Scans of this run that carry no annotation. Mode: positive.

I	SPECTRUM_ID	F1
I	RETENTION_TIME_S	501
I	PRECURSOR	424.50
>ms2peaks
384.083 | 100
406.068 | 58
149.035 | 49
133.088 | 42
413.243 | 38
409.186 | 38
318.067 | 37
405.760 | 37
407.178 | 32
351.019 | 31
350.094 | 30
402.186 | 28
416.254 | 28
352.055 | 27
227.051 | 26
391.225 | 24
415.253 | 24
421.231 | 23
396.045 | 23
403.186 | 22
89.061 | 21
385.082 | 20
138.011 | 19
285.065 | 19
411.222 | 19
177.115 | 18
385.179 | 18
362.053 | 18
411.743 | 17
297.014 | 17
397.268 | 17
239.149 | 16
414.250 | 16
221.083 | 16
399.260 | 15
421.756 | 15

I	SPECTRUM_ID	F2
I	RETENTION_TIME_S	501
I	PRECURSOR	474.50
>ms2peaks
341.017 | 100
422.035 | 75
466.024 | 70
445.118 | 63
429.091 | 55
455.245 | 42
147.064 | 40
461.297 | 40
446.125 | 34
133.086 | 33
459.282 | 32
465.235 | 31
460.288 | 30
221.086 | 30
342.014 | 30
207.033 | 28
369.123 | 26
281.049 | 25
453.212 | 24
447.117 | 24
463.164 | 24
235.112 | 24
343.017 | 24
431.097 | 24
366.990 | 22
467.197 | 21
459.179 | 21
461.167 | 20
430.087 | 20
459.812 | 18
452.289 | 18
464.259 | 18
462.294 | 18
472.281 | 17
89.060 | 17
461.794 | 17

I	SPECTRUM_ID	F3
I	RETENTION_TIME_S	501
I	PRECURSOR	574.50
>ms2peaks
564.359 | 100
547.333 | 84
565.362 | 56
569.316 | 48
548.336 | 33
133.086 | 31
177.112 | 19
566.362 | 18
570.321 | 15
89.060 | 14
561.318 | 14
543.300 | 9
549.336 | 9
560.329 | 9
555.243 | 7
221.140 | 6
572.355 | 6
396.044 | 6
562.315 | 6
265.165 | 5
309.191 | 5
569.218 | 5
503.302 | 4
353.218 | 4
571.316 | 4
555.053 | 3
459.279 | 3
175.097 | 3

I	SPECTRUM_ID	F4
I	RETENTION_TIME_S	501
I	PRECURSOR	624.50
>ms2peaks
604.353 | 100
587.328 | 78
605.358 | 42
609.309 | 36
133.086 | 35
613.247 | 31
588.334 | 27
177.112 | 20
610.183 | 19
155.070 | 17
606.359 | 16
89.061 | 15
620.886 | 14
611.178 | 14
355.068 | 13
601.269 | 12
613.379 | 12
305.161 | 12
543.297 | 12
589.335 | 11
610.307 | 11
621.384 | 11
619.048 | 11
615.259 | 10
349.184 | 10
618.352 | 10
614.249 | 10
393.210 | 9
287.149 | 9
217.107 | 7
612.182 | 7
613.715 | 7
619.382 | 7
173.082 | 7
261.133 | 7
607.369 | 7

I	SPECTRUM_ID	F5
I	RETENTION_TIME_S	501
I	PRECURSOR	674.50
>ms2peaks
669.311 | 100
670.315 | 37
653.340 | 22
671.317 | 18
654.342 | 7
650.389 | 6
672.315 | 5

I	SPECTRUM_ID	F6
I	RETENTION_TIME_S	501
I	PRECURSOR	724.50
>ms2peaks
713.331 | 100
705.423 | 49
721.424 | 44
714.348 | 39
645.325 | 36
697.427 | 33
712.431 | 30
706.425 | 30
699.432 | 26
697.929 | 25
711.423 | 25
705.927 | 25
716.412 | 25
720.412 | 24
696.422 | 23
708.419 | 23
721.796 | 22
722.420 | 22
701.415 | 22
710.429 | 21
700.443 | 20
718.400 | 20
707.400 | 20
695.408 | 19
704.427 | 18
698.431 | 18

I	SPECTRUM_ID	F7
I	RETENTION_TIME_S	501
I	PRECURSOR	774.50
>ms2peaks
753.464 | 100
752.964 | 99
761.463 | 82
760.966 | 65
752.452 | 62
767.468 | 57
753.966 | 51
758.427 | 48
754.465 | 39
767.148 | 38
768.458 | 37
766.471 | 37
761.961 | 36
766.806 | 31
772.452 | 29
752.816 | 29
764.465 | 29
762.458 | 28
763.964 | 27
767.964 | 26
760.354 | 26
750.948 | 23
738.458 | 23
759.448 | 22
759.967 | 22
762.144 | 22
768.830 | 21
762.963 | 21
751.956 | 21
765.473 | 21
755.452 | 20
769.470 | 20
759.120 | 20
752.317 | 20
751.452 | 20
574.292 | 19

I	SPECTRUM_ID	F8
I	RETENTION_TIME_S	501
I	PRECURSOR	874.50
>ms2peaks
864.033 | 100
864.535 | 96
872.535 | 88
872.039 | 80
865.041 | 48
863.420 | 44
863.513 | 39
870.526 | 31
863.017 | 28
871.523 | 25
862.499 | 24
864.438 | 23
865.449 | 23
854.464 | 22
857.489 | 22
860.496 | 21
842.512 | 20
851.503 | 19
870.200 | 19
867.994 | 18
843.012 | 18
862.011 | 18
865.547 | 17
850.519 | 16
858.492 | 16
855.027 | 15
852.468 | 14
851.028 | 14
856.527 | 14
844.531 | 14
843.518 | 14
869.868 | 14
866.025 | 14
849.029 | 13
871.039 | 13
855.539 | 13

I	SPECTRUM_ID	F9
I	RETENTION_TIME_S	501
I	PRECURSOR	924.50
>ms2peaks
919.566 | 100
920.068 | 94
920.575 | 62
907.509 | 59
921.550 | 54
921.068 | 43
902.505 | 42
903.009 | 32
922.567 | 31
903.508 | 29
909.992 | 27
904.525 | 27
898.059 | 26
911.023 | 26
902.012 | 26
907.898 | 24
914.033 | 24
905.547 | 23
906.060 | 21
900.523 | 20
915.537 | 20
911.527 | 20
913.574 | 19
922.035 | 19
918.567 | 19
910.213 | 19
908.546 | 18
904.013 | 18
906.867 | 18
910.514 | 17
910.793 | 17
909.264 | 17
905.000 | 16
897.561 | 16
891.509 | 16
883.536 | 16

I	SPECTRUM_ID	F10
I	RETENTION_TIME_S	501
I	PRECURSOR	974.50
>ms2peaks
960.546 | 100
958.537 | 74
957.544 | 60
959.558 | 60
965.510 | 56
966.562 | 54
959.041 | 48
969.533 | 43
971.547 | 42
950.555 | 40
951.043 | 38
958.049 | 36
953.587 | 36
961.565 | 35
966.056 | 34
967.497 | 31
951.549 | 31
946.550 | 28
970.546 | 27
926.546 | 26
966.243 | 26
948.589 | 25
948.047 | 25
947.561 | 24
954.207 | 24
942.586 | 24
935.562 | 23
957.072 | 22
970.216 | 22
954.083 | 22
953.064 | 21
952.522 | 21
935.050 | 21
944.562 | 21
927.064 | 21
972.555 | 20

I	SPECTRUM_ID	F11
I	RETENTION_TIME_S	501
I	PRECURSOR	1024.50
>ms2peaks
983.605 | 100
1014.605 | 70
1005.577 | 66
1002.595 | 66
975.102 | 63
994.578 | 59
1014.072 | 57
1006.074 | 57
975.598 | 55
1013.554 | 54
1006.575 | 51
984.093 | 50
990.602 | 49
1018.613 | 49
995.083 | 48
1015.589 | 44
1015.078 | 44
976.092 | 43
1020.562 | 42
1020.367 | 42
1007.080 | 41
1013.090 | 40
1004.576 | 39
1022.073 | 36
1021.584 | 35
1005.071 | 35
1002.084 | 34
1012.066 | 34
1016.592 | 33
976.565 | 32
1022.608 | 32
1003.607 | 32
998.063 | 30
1022.515 | 29
984.614 | 28
985.104 | 28

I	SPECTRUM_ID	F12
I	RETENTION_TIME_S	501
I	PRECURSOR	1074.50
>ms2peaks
1058.407 | 100
1059.415 | 55
1060.423 | 20
1054.621 | 5
1061.419 | 5
1071.622 | 4
953.374 | 4
806.295 | 4
936.336 | 3
1070.599 | 3
1056.605 | 3

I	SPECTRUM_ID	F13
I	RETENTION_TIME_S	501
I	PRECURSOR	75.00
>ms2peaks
59.050 | 100
61.037 | 26
69.045 | 19
60.045 | 12
53.001 | 11
70.064 | 6
70.046 | 6
56.050 | 4
58.028 | 4
58.065 | 4
72.047 | 4
53.037 | 4
57.033 | 3
56.014 | 3
55.054 | 3
60.083 | 3

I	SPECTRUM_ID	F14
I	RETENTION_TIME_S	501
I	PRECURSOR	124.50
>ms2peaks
118.088 | 100
58.066 | 86
59.072 | 25
121.032 | 15
77.038 | 15
72.081 | 14
73.064 | 13
70.066 | 12
65.039 | 10
59.050 | 9
119.090 | 9
91.054 | 9
115.078 | 8
104.073 | 8
84.961 | 8
114.066 | 7
122.097 | 7
79.055 | 7
84.042 | 6
114.092 | 6
107.078 | 6
122.063 | 6
109.008 | 6
69.072 | 6
117.064 | 5
120.087 | 5
55.056 | 5
108.082 | 5
93.047 | 5
103.046 | 4
109.102 | 4
84.084 | 4
83.052 | 3
109.063 | 3
108.048 | 3
80.054 | 3

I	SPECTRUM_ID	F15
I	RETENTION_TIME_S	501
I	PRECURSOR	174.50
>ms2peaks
162.111 | 100
135.042 | 75
149.021 | 66
170.093 | 51
163.115 | 38
133.066 | 37
157.101 | 34
135.091 | 33
149.122 | 33
70.064 | 32
91.053 | 32
84.958 | 30
164.127 | 29
130.066 | 29
105.070 | 29
77.037 | 28
81.067 | 28
156.088 | 28
117.058 | 25
131.079 | 25
55.053 | 24
163.035 | 24
103.038 | 24
155.104 | 23
79.053 | 23
84.080 | 23
153.089 | 21
118.085 | 21
107.047 | 20
69.068 | 20
109.099 | 20
134.061 | 20
95.087 | 19
93.065 | 19
143.075 | 19
172.110 | 19

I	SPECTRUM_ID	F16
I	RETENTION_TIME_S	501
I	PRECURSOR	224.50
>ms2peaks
104.999 | 100
161.061 | 93
205.157 | 79
149.022 | 65
159.063 | 30
220.185 | 30
93.068 | 25
165.054 | 24
91.053 | 23
204.103 | 22
203.142 | 21
207.173 | 20
160.087 | 19
163.108 | 19
219.172 | 18
205.095 | 17
177.127 | 17
145.096 | 16
188.070 | 16
212.088 | 14
131.085 | 14
147.073 | 14
206.160 | 13
57.069 | 13
177.052 | 13
157.077 | 12
117.066 | 12
77.038 | 12
178.128 | 12
158.116 | 12
216.161 | 12
215.132 | 12
214.084 | 11
137.091 | 11
217.105 | 11
103.049 | 11

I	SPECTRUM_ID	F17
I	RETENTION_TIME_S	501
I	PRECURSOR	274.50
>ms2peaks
149.022 | 100
104.999 | 12
150.025 | 11
205.086 | 10
161.062 | 7
250.111 | 6
260.185 | 5
267.980 | 5
180.021 | 4
265.978 | 4
272.093 | 4
223.964 | 4
225.965 | 3
57.069 | 3
151.028 | 3
162.099 | 3
133.086 | 3

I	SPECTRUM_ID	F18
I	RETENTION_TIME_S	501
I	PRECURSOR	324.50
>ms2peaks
315.133 | 100
273.124 | 77
314.131 | 56
316.181 | 50
274.117 | 34
133.087 | 27
227.118 | 23
288.151 | 21
89.060 | 21
255.112 | 20
287.138 | 17
228.103 | 16
245.125 | 14
316.684 | 12
305.161 | 12
301.147 | 10
231.054 | 10
219.123 | 10
275.112 | 10
87.046 | 9
155.071 | 9
312.188 | 8
177.111 | 8
261.138 | 8
256.103 | 7
214.107 | 7
246.113 | 7
317.181 | 6
317.117 | 6
294.165 | 6
289.123 | 6
241.135 | 6
283.176 | 6
200.106 | 6
311.205 | 6
197.113 | 6

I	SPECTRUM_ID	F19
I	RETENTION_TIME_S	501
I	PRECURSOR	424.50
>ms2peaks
384.077 | 100
406.059 | 44
413.242 | 42
399.249 | 42
352.055 | 41
318.064 | 40
133.086 | 39
149.033 | 37
350.091 | 36
405.758 | 32
89.059 | 31
402.186 | 30
285.067 | 30
403.182 | 29
351.019 | 28
385.087 | 27
295.107 | 27
409.170 | 25
227.049 | 24
415.252 | 23
421.141 | 22
362.053 | 22
396.752 | 22
417.233 | 22
397.254 | 22
207.032 | 22
422.249 | 21
341.022 | 21
173.079 | 21
411.235 | 20
177.113 | 20
396.050 | 20
273.109 | 19
416.243 | 18
329.040 | 18
384.173 | 18

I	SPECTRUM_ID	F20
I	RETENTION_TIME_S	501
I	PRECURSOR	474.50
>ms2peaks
466.023 | 100
461.295 | 78
341.015 | 78
422.037 | 73
445.119 | 73
429.087 | 59
221.086 | 43
461.795 | 41
459.281 | 40
133.086 | 38
447.116 | 38
460.279 | 38
453.214 | 37
451.205 | 37
452.292 | 31
446.123 | 31
455.256 | 30
472.275 | 29
369.124 | 27
342.017 | 25
452.787 | 25
147.065 | 24
445.275 | 24
462.158 | 22
451.054 | 22
424.042 | 22
207.032 | 22
466.278 | 21
366.994 | 21
459.178 | 21
463.183 | 20
456.256 | 20
454.218 | 19
430.088 | 19
465.172 | 19
431.081 | 18

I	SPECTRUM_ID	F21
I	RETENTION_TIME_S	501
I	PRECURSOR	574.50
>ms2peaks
564.361 | 100
547.335 | 84
569.321 | 60
565.365 | 59
133.087 | 34
548.339 | 32
566.363 | 20
177.113 | 19
570.324 | 19
89.061 | 15
561.319 | 12
543.302 | 10
555.243 | 9
560.330 | 9
549.339 | 9
571.322 | 9
221.141 | 7
572.365 | 7
562.324 | 6
396.046 | 6
265.166 | 5
503.309 | 4
555.056 | 4
569.213 | 4
309.195 | 4
567.364 | 4
459.286 | 4
563.336 | 4
353.222 | 3
134.090 | 3

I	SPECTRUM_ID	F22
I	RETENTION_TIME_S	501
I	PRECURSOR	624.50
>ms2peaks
604.356 | 100
587.330 | 82
605.362 | 39
613.249 | 38
133.086 | 36
609.311 | 34
588.333 | 26
177.112 | 19
606.357 | 19
610.181 | 17
155.070 | 12
610.321 | 12
621.394 | 12
89.058 | 12
543.299 | 11
355.069 | 11
615.266 | 11
613.713 | 11
620.893 | 11
601.270 | 10
619.379 | 10
305.161 | 10
618.354 | 9
349.190 | 8
611.185 | 8
393.214 | 8
612.181 | 8
607.366 | 8
613.383 | 7
589.335 | 7
618.716 | 7
619.050 | 7
437.239 | 7
499.277 | 7
614.249 | 7
287.151 | 6

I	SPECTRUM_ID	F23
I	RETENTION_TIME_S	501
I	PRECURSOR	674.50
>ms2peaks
669.310 | 100
670.315 | 31
653.338 | 22
671.315 | 17
654.343 | 7
672.316 | 5
650.395 | 5

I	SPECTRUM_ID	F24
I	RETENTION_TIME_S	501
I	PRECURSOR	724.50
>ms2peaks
713.332 | 100
705.414 | 66
721.429 | 53
714.355 | 43
645.346 | 39
713.420 | 37
697.423 | 36
701.779 | 36
706.408 | 33
705.924 | 31
716.417 | 30
697.927 | 30
699.448 | 28
722.418 | 28
709.780 | 27
709.420 | 26
719.434 | 25
704.429 | 24
720.776 | 24
715.326 | 24
700.429 | 23
702.296 | 22
711.429 | 22
721.768 | 21

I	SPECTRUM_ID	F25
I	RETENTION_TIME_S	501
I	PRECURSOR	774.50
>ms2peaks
752.964 | 100
753.465 | 81
761.463 | 78
754.456 | 44
760.967 | 44
753.960 | 43
766.464 | 37
767.470 | 34
761.964 | 33
758.435 | 32
764.454 | 30
772.451 | 30
752.817 | 30
760.457 | 29
751.436 | 28
760.813 | 28
768.463 | 27
762.462 | 27
752.440 | 26
766.805 | 26
752.318 | 24
765.446 | 24
759.455 | 22
767.138 | 22
769.454 | 22
751.955 | 22
771.470 | 22
645.333 | 20
771.952 | 19
761.801 | 19
760.359 | 19
759.843 | 18
762.135 | 18
767.963 | 17
769.924 | 17
763.443 | 17

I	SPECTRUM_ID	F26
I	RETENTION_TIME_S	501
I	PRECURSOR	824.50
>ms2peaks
808.501 | 100
810.512 | 74
816.494 | 72
808.833 | 67
809.009 | 66
809.502 | 58
817.492 | 52
809.332 | 46
817.000 | 44
819.402 | 39
811.507 | 38
803.467 | 28
794.493 | 28
819.492 | 27
804.489 | 26
807.486 | 26
824.492 | 25
815.501 | 21
793.492 | 21
810.001 | 21
818.003 | 20
818.487 | 20
809.835 | 19
803.831 | 18
815.994 | 18
807.985 | 18
787.494 | 17
795.484 | 17
812.510 | 17
813.479 | 17
804.167 | 16
786.479 | 16
800.471 | 16
645.330 | 15

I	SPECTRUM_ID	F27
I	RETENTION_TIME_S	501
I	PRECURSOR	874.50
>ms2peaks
872.526 | 100
872.027 | 94
864.535 | 92
864.033 | 84
863.427 | 66
865.035 | 56
855.518 | 36
865.531 | 32
864.441 | 32
854.487 | 31
851.507 | 29
862.483 | 28
863.014 | 28
856.492 | 28
871.541 | 27
870.512 | 27
850.515 | 27
863.519 | 26
870.190 | 23
871.028 | 23
842.495 | 22
850.027 | 22
860.007 | 21
855.005 | 21
874.502 | 20
868.474 | 19
849.531 | 18
843.013 | 18
847.516 | 18
840.488 | 18
852.510 | 17
866.530 | 17
866.042 | 16
853.495 | 15
840.835 | 15
869.495 | 15

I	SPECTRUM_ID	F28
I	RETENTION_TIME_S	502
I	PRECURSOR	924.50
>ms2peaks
919.552 | 100
920.074 | 91
903.001 | 82
920.570 | 81
921.572 | 78
905.036 | 75
902.519 | 73
907.439 | 69
904.011 | 64
903.498 | 61
915.528 | 55
918.545 | 52
906.546 | 52
914.541 | 51
901.995 | 49
910.501 | 44
905.523 | 43
906.039 | 43
913.013 | 41
922.561 | 41
921.420 | 38
904.512 | 38
916.538 | 37
890.016 | 36
921.072 | 36
912.010 | 36
908.482 | 35
910.227 | 35
924.503 | 34
916.218 | 32
917.262 | 32
911.000 | 30
919.051 | 29
911.514 | 29

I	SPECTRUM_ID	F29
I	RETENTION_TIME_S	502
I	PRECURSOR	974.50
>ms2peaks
959.551 | 100
960.544 | 81
957.544 | 80
951.541 | 68
958.028 | 55
961.538 | 55
951.049 | 53
959.035 | 51
958.530 | 50
967.521 | 49
964.503 | 47
952.025 | 47
966.544 | 45
971.573 | 43
966.042 | 43
972.551 | 42
962.498 | 42
960.077 | 42
946.540 | 42
952.528 | 35
969.569 | 34
957.050 | 34
965.803 | 30
968.561 | 29
960.217 | 29
972.068 | 28
965.510 | 28
965.048 | 28
956.567 | 27
950.598 | 27
953.014 | 26
939.054 | 25
948.556 | 23
927.561 | 22
969.993 | 22
949.099 | 22

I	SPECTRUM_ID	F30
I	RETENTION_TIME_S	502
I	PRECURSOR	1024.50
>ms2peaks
1014.091 | 100
1013.584 | 89
1007.057 | 87
1013.064 | 83
1006.602 | 74
1006.081 | 69
1012.603 | 63
1018.565 | 62
1000.594 | 53
1014.592 | 51
1007.580 | 50
1010.282 | 48
1005.586 | 47
1005.108 | 47
1020.042 | 46
1004.615 | 46
1020.124 | 45
1019.546 | 43
1011.171 | 43
1022.568 | 40
1015.092 | 40
1009.546 | 40
1002.614 | 37
1001.542 | 37
1001.114 | 36
998.596 | 36
1021.112 | 35
1003.604 | 35
1002.543 | 35
994.097 | 35
1021.384 | 34
1010.611 | 34
1002.061 | 33
1016.328 | 32
1020.600 | 32
1022.076 | 31

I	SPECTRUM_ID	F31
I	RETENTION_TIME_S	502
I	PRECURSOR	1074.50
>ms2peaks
1058.418 | 100
1059.419 | 59
1060.419 | 25
1070.621 | 9
1061.421 | 8
1071.595 | 7
1054.635 | 7
806.300 | 4
1068.608 | 4
1069.610 | 4
1055.625 | 4
1069.104 | 3
1056.605 | 3

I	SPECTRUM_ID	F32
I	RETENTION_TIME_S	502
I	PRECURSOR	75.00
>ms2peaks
59.052 | 100
61.038 | 30
69.044 | 21
53.002 | 15
58.066 | 14
72.083 | 12
60.045 | 8
55.056 | 6
60.079 | 6
53.040 | 5
50.016 | 4
62.022 | 4
58.879 | 3

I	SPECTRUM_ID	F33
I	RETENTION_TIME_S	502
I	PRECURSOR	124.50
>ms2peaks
118.087 | 100
58.066 | 48
65.039 | 16
59.072 | 15
73.067 | 12
119.088 | 11
59.050 | 11
116.070 | 8
77.039 | 7
121.031 | 6
89.059 | 6
114.069 | 6
122.097 | 6
70.066 | 5
72.080 | 5
55.055 | 5
67.059 | 5
91.053 | 5
61.027 | 5
84.044 | 5
108.082 | 4
93.071 | 4
100.078 | 4
56.052 | 4
109.061 | 4
103.054 | 4
109.012 | 4
104.055 | 4
84.083 | 4
60.078 | 3
84.961 | 3

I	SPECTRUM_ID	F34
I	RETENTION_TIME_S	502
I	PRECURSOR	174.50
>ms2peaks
162.111 | 100
149.022 | 75
135.040 | 47
130.067 | 27
133.065 | 25
163.037 | 25
158.090 | 24
105.068 | 23
170.097 | 23
128.056 | 20
172.109 | 20
70.064 | 19
84.958 | 18
95.081 | 17
118.077 | 16
121.071 | 15
155.105 | 15
152.071 | 15
103.046 | 15
148.040 | 15
157.094 | 15
135.104 | 15
138.090 | 14
91.053 | 14
83.084 | 13
120.082 | 13
163.119 | 13
107.086 | 13
171.147 | 13
137.054 | 12
93.069 | 12
117.060 | 12
69.068 | 12
55.053 | 11
107.047 | 11
85.027 | 11

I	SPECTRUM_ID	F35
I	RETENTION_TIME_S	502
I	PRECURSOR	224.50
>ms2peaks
104.999 | 100
161.062 | 77
149.022 | 71
205.157 | 64
91.054 | 32
93.069 | 27
111.116 | 25
159.064 | 25
212.127 | 21
115.052 | 21
150.028 | 21
119.083 | 20
143.052 | 20
177.053 | 19
165.055 | 19
121.064 | 19
214.092 | 18
220.178 | 18
177.125 | 18
222.111 | 17
204.099 | 17
133.094 | 16
117.066 | 15
206.157 | 13
129.070 | 13
173.091 | 13
217.106 | 13
77.039 | 13
175.068 | 13
219.170 | 13
207.030 | 12
155.068 | 12
162.067 | 12
79.052 | 11
69.070 | 11
138.092 | 11

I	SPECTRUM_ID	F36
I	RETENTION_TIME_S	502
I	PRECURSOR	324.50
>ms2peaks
315.137 | 100
273.125 | 96
314.133 | 66
274.116 | 45
316.183 | 35
255.118 | 33
288.147 | 28
227.120 | 25
245.124 | 25
231.060 | 24
316.143 | 22
287.143 | 22
228.108 | 19
133.087 | 18
89.060 | 17
256.109 | 15
316.686 | 12
199.120 | 11
307.118 | 11
321.127 | 8
155.071 | 8
317.126 | 8
301.144 | 8
214.103 | 8
261.136 | 7
305.161 | 7
271.102 | 7
173.086 | 6
275.115 | 6
313.096 | 6
175.098 | 6
302.100 | 6
177.114 | 6
319.170 | 6
87.044 | 6
310.052 | 6

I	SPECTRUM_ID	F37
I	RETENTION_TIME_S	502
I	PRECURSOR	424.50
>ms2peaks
384.081 | 100
149.033 | 80
402.181 | 61
89.060 | 56
185.119 | 52
413.240 | 46
133.086 | 45
406.061 | 45
318.064 | 42
352.051 | 40
421.243 | 38
351.020 | 37
362.047 | 33
350.095 | 32
221.084 | 32
138.009 | 31
265.089 | 30
283.179 | 30
409.187 | 30
195.122 | 30
405.164 | 29
271.056 | 29
419.229 | 29
415.251 | 28
177.112 | 28
410.126 | 28
207.033 | 27
285.068 | 26
87.044 | 26
384.175 | 26
334.067 | 26
281.041 | 25
147.068 | 25
201.046 | 25
86.061 | 24
295.098 | 24

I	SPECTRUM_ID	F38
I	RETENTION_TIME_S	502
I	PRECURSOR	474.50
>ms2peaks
341.018 | 100
422.034 | 88
445.124 | 88
429.088 | 77
466.024 | 73
461.293 | 58
446.120 | 35
453.344 | 35
459.279 | 33
462.152 | 33
369.122 | 32
133.089 | 31
453.211 | 29
461.793 | 29
460.286 | 29
207.034 | 29
468.029 | 28
147.068 | 28
342.022 | 27
463.153 | 27
221.087 | 25
430.093 | 25
465.178 | 25
467.195 | 24
455.243 | 24
343.018 | 24
281.057 | 24
452.297 | 23
86.061 | 23
451.185 | 23
454.351 | 22
464.188 | 21
89.061 | 21
447.125 | 20
366.990 | 18
370.119 | 18

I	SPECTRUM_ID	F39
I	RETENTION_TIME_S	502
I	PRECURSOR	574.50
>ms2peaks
564.361 | 100
547.336 | 83
565.366 | 52
569.318 | 51
133.087 | 29
548.338 | 25
566.363 | 18
570.324 | 18
177.114 | 17
89.061 | 15
561.320 | 15
560.326 | 9
543.307 | 9
396.044 | 8
549.338 | 7
555.241 | 7
572.360 | 6
571.334 | 6
221.141 | 5
503.309 | 5
265.166 | 5
562.327 | 5
569.220 | 5
555.055 | 4
544.310 | 3
567.368 | 3
175.097 | 3
309.195 | 3
103.040 | 3
353.215 | 3

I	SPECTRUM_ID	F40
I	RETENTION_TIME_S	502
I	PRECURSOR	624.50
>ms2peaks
604.356 | 100
587.330 | 74
605.364 | 41
609.312 | 38
613.247 | 29
133.086 | 29
588.330 | 29
610.190 | 16
177.112 | 15
89.059 | 14
610.318 | 14
606.355 | 13
155.069 | 13
611.182 | 12
621.386 | 12
613.713 | 12
619.371 | 11
601.275 | 11
305.159 | 11
620.893 | 10
261.133 | 9
355.074 | 9
349.185 | 8
589.334 | 8
602.359 | 8
613.384 | 8
393.215 | 8
618.362 | 8
615.262 | 8
221.138 | 8
619.046 | 8
618.716 | 8
543.300 | 7
614.045 | 7
614.246 | 6
620.377 | 6

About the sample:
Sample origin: Homo sapiens
Acquired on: TripleTOF 5600+
Clinical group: NASH with hepatocellular carcinoma
Method: SWATH positive mode
Material: serum
Data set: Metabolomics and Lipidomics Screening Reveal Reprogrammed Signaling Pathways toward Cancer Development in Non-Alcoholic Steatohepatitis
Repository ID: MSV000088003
